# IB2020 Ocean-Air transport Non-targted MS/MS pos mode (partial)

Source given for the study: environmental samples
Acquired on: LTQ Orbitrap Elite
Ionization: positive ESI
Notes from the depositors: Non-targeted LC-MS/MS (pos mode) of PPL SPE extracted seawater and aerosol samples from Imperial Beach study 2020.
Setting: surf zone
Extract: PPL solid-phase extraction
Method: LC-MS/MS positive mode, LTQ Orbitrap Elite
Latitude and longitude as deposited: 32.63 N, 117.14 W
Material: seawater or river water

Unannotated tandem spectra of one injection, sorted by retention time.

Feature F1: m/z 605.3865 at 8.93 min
235.101 1
605.385 100

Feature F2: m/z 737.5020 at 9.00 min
737.500 100
737.662 3

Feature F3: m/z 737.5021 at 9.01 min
737.499 100

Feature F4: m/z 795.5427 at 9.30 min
795.541 100

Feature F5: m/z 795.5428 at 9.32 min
795.540 100
795.670 3
795.723 3

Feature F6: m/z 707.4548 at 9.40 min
104.106 1
707.452 100

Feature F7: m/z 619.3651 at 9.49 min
64.005 1
104.106 1
129.053 1
162.150 1
345.239 1
427.294 1
459.343 1
547.381 3
564.012 1
619.357 100

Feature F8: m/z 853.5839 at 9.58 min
853.581 100
853.719 4
853.785 4

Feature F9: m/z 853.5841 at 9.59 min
853.581 100
853.718 4
853.785 4

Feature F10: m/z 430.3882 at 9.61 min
311.293 100
430.389 17

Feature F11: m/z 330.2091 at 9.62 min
329.039 38
329.091 41
329.124 7
330.042 74
330.097 100
330.132 22
330.184 9
330.208 12
330.241 11
330.279 4
330.313 32

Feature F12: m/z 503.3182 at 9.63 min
107.109 1
157.067 1
199.846 1
268.019 1
303.867 1
326.836 1
330.360 1
361.947 1
367.878 1
503.312 100

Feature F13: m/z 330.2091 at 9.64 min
329.038 33
329.090 30
329.133 22
330.041 100
330.095 78
330.133 29
330.187 18
330.218 12
330.251 17
330.313 37

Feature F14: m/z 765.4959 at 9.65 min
765.493 100
765.611 4
765.667 4

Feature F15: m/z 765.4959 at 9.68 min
104.106 2
132.101 1
184.072 1
733.372 1
765.493 100

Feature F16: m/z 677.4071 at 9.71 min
104.106 1
184.072 1
677.404 100

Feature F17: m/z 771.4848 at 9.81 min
771.483 100
771.604 4
771.656 4

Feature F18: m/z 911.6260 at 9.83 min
911.623 100
911.777 4
911.848 3

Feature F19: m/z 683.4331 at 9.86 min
683.431 100

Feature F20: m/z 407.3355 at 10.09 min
375.234 100

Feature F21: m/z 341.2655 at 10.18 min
309.185 1
341.265 100

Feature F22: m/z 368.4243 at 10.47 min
368.424 100

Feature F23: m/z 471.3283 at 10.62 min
439.246 5
440.249 2
471.324 100

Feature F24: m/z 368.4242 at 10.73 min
367.104 1
368.110 2
368.424 100

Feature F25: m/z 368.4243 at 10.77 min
367.102 1
368.059 3
368.111 25
368.423 100

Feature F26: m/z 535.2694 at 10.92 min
95.085 3
107.085 2
109.100 2
121.100 2
123.116 2
133.100 2
135.116 2
147.116 2
161.132 2
219.173 2
503.237 3
507.274 4
527.990 2
535.267 100

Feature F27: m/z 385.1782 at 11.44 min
81.070 1
86.060 1
95.085 1
109.100 1
123.117 1
135.116 1
149.132 1
163.148 1
247.242 2
273.119 1
353.252 1
367.297 2
367.334 1
385.178 100

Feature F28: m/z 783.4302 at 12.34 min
270.985 11
273.179 8
329.026 5
555.219 100
556.222 25
783.426 44

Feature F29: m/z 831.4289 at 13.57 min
270.984 24
273.179 9
321.178 13
329.027 10
555.218 100
556.222 12
603.218 64
604.219 10
831.424 79

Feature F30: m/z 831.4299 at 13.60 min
270.984 21
273.179 10
321.179 14
329.026 10
555.218 100
556.222 26
603.218 68
604.222 19
831.425 70

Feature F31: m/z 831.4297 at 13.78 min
270.985 18
273.179 6
321.178 11
329.027 10
555.218 100
556.215 5
603.218 66
604.211 4
831.426 82

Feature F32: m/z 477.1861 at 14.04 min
342.896 4
411.127 9
431.152 23
449.164 100
454.169 40
472.180 37
477.184 12
